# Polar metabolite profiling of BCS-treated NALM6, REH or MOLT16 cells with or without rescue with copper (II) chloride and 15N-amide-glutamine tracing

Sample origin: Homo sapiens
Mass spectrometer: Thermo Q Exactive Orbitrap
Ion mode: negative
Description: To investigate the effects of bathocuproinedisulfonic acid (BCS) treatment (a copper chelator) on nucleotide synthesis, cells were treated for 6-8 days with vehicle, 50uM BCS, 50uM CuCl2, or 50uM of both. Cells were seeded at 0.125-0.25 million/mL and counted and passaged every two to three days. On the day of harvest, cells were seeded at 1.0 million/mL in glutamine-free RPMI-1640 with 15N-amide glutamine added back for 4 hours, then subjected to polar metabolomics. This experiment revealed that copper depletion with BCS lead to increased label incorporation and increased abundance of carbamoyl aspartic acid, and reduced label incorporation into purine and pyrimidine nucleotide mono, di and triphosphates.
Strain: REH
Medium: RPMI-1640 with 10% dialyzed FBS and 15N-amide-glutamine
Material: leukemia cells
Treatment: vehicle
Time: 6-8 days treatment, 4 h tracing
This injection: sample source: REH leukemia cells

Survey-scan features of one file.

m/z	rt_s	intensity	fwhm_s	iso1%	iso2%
81.046	496	2.2e5	7	-	-
299.062	496	2.0e5	3	-	-
135.023	496	1.8e5	13	-	-
376.051	497	4.2e5	18	-	-
275.003	497	1.6e5	12	-	-
349.040	497	8.5e5	12	-	-
245.044	497	5.0e5	11	-	-
134.989	497	2.1e5	6	-	-
165.049	499	2.5e5	7	-	-
351.055	499	1.6e5	12	-	-
96.970	500	9.8e5	10	-	-
135.026	500	7.6e5	12	-	-
329.073	500	6.1e5	3	-	-
98.967	500	3.5e5	10	-	-
245.972	500	3.3e5	4	-	-
162.972	500	2.8e5	4	-	-
339.074	501	2.0e6	4	14	-
316.991	501	1.8e6	11	11	7
369.014	501	1.8e6	4	-	-
338.062	501	1.7e6	4	22	-
313.024	501	1.6e6	4	-	-
355.053	501	1.5e6	4	13	-
353.054	501	9.8e5	4	-	-
341.975	501	9.6e5	3	16	-
262.062	501	6.5e5	6	11	36
365.054	501	6.0e5	7	-	-
487.041	501	6.0e5	4	-	-
418.996	501	5.6e5	4	-	-
321.046	501	5.4e5	13	19	-
249.043	501	4.3e5	4	-	-
459.046	501	4.0e5	4	-	-
367.070	501	3.1e5	6	-	-
325.059	501	2.8e5	6	-	-
391.002	501	2.7e5	4	-	-
295.013	501	2.7e5	4	-	-
343.034	501	2.7e5	4	-	-
449.075	501	2.6e5	6	-	-
515.035	501	2.6e5	4	-	-
352.058	501	2.5e5	6	-	-
382.966	501	2.5e5	11	-	-
664.119	501	2.3e5	7	-	-
273.073	501	1.9e5	10	-	-
354.069	501	1.9e5	8	-	-
291.084	503	1.0e6	10	14	-
277.057	503	4.6e5	7	-	-
234.063	503	2.2e5	12	-	-
168.014	503	1.6e5	15	-	-
362.994	504	5.3e5	3	-	-
247.027	504	2.6e5	11	-	-
352.070	504	2.2e5	6	-	-
87.009	505	2.5e6	7	-	-
75.009	505	2.2e6	16	-	-
355.052	505	1.7e6	4	-	-
160.993	505	1.4e6	6	-	-
208.987	505	1.4e6	6	-	-
89.025	505	1.2e6	18	-	-
341.975	505	1.2e6	4	-	-
104.008	505	1.1e6	4	-	-
117.021	505	8.0e5	16	-	-
226.013	505	6.0e5	4	-	-
162.042	505	5.8e5	6	-	-
329.073	505	5.6e5	4	-	-
85.030	505	5.5e5	4	-	-
118.016	505	5.4e5	4	-	-
277.038	505	4.6e5	4	-	-
210.984	505	4.6e5	6	-	-
160.843	505	3.9e5	4	-	-
311.062	505	3.7e5	5	-	-
354.068	505	3.4e5	6	-	-
119.036	505	2.9e5	6	-	-
128.001	505	2.7e5	6	-	-
343.052	505	2.6e5	6	-	-
323.027	505	2.3e5	4	-	-
383.047	505	2.1e5	4	-	-
185.010	505	2.0e5	7	-	-
239.004	505	1.9e5	10	-	-
350.976	505	1.8e5	5	-	-
189.041	505	1.8e5	7	-	-
185.988	505	1.7e5	15	-	-
156.031	505	1.6e5	10	-	-
101.025	506	2.1e6	4	-	-
181.993	506	2.0e6	6	-	-
99.009	506	1.9e6	6	-	-
71.014	506	1.7e6	6	-	-
275.013	506	1.4e6	3	11	-
110.993	506	1.3e6	6	-	-
122.993	506	1.2e6	6	-	-
189.022	506	1.2e6	6	-	-
138.003	506	9.6e5	6	-	-
276.987	506	8.7e5	3	-	-
155.001	506	8.1e5	6	-	-
165.068	506	7.4e5	6	-	-
228.013	506	7.3e5	4	-	-
171.031	506	6.8e5	9	-	-
155.994	506	5.2e5	9	-	-
273.976	506	4.6e5	4	-	-
290.100	506	4.1e5	4	-	-
274.000	506	3.4e5	4	-	-
231.032	506	3.3e5	6	-	-
161.027	506	3.0e5	7	-	-
261.981	506	2.8e5	6	-	-
303.974	506	2.7e5	6	-	-
121.042	506	2.5e5	7	-	-
193.009	506	2.5e5	10	-	-
275.021	506	2.3e5	6	-	-
269.039	506	2.2e5	4	-	-
247.063	506	1.9e5	7	-	-
114.021	506	1.8e5	7	-	-
147.020	509	2.1e6	9	-	-
262.057	511	6.4e5	8	-	-
259.058	511	2.5e5	4	-	-
431.078	511	2.2e5	7	-	-
293.176	511	1.8e5	7	-	-
262.065	511	1.7e5	4	-	-
145.007	512	2.3e6	9	-	-
336.058	512	1.3e6	3	-	-
281.052	512	1.2e6	7	-	-
118.053	512	8.5e5	9	-	-
305.016	512	5.3e5	7	-	-
352.054	512	3.1e5	7	-	-
249.062	512	3.1e5	10	-	-
244.024	512	1.9e5	4	-	-
586.993	513	2.1e6	5	22	9
344.031	513	2.0e6	6	-	-
351.038	513	2.0e6	5	11	-
390.050	513	1.9e6	6	9	-
540.988	513	1.3e6	5	23	-
316.037	513	1.3e6	6	-	-
288.042	513	1.1e6	6	-	-
261.062	513	1.0e6	9	-	-
362.055	513	9.9e5	8	-	-
323.043	513	9.7e5	5	-	-
353.054	513	9.5e5	7	11	107
357.058	513	8.8e5	6	20	-
249.026	513	7.9e5	7	-	-
319.048	513	7.9e5	5	10	-
334.059	513	7.8e5	7	32	-
229.977	513	7.2e5	8	-	-
375.999	513	6.4e5	3	27	-
380.065	513	6.1e5	7	11	-
348.058	513	5.6e5	8	33	49
333.028	513	5.6e5	6	-	-
344.044	513	5.3e5	7	-	-
350.042	513	4.8e5	6	-	-
389.054	513	4.4e5	7	-	-
378.049	513	4.4e5	6	17	-
380.053	513	4.0e5	6	-	-
361.023	513	3.9e5	9	-	-
302.052	513	3.9e5	6	9	-
315.017	513	3.5e5	5	-	-
423.006	513	3.4e5	9	-	-
435.060	513	3.4e5	4	-	-
292.068	513	3.3e5	6	-	-
305.033	513	3.3e5	4	-	-
361.058	513	3.1e5	8	-	-
341.975	513	3.0e5	4	-	-
263.042	513	2.9e5	9	-	-
416.948	513	2.7e5	3	-	-
380.986	513	2.7e5	6	-	-
322.048	513	2.6e5	8	-	-
445.044	513	2.5e5	4	-	-
360.039	513	2.3e5	6	-	-
333.064	513	2.3e5	6	16	109
273.977	513	2.2e5	6	-	-
394.761	513	2.1e5	3	-	-
459.060	513	2.1e5	6	-	-
477.070	513	1.9e5	6	-	-
277.944	513	1.8e5	6	-	-
441.017	513	1.8e5	6	-	-
283.988	513	1.8e5	8	-	-
466.085	513	1.7e5	6	-	-
367.015	513	1.6e5	6	-	-
276.988	514	1.7e6	3	-	-
381.049	514	1.5e6	6	18	-
320.063	514	1.1e6	6	-	-
260.993	514	8.9e5	4	-	-
316.068	514	8.4e5	8	9	13
247.047	514	6.5e5	9	-	-
181.994	514	6.4e5	4	-	-
358.040	514	6.2e5	6	-	-
426.938	514	6.0e5	5	-	-
230.068	514	4.5e5	9	-	-
301.038	514	4.0e5	11	-	-
398.957	514	3.2e5	4	-	-
509.016	514	3.2e5	4	-	-
297.007	514	2.7e5	4	-	-
401.057	514	2.6e5	9	-	-
625.949	514	2.6e5	4	-	-
395.177	514	2.4e5	3	-	-
352.070	514	2.3e5	6	-	-
428.934	514	2.2e5	4	-	-
332.032	514	2.1e5	4	-	-
290.069	514	2.0e5	6	-	-
292.087	514	1.9e5	3	-	-
303.975	514	1.8e5	3	-	-
364.070	515	1.7e5	9	-	-
88.041	515	2.2e6	7	-	-
138.988	515	1.8e6	6	-	-
197.809	515	1.6e6	12	-	-
364.991	515	1.3e6	6	-	-
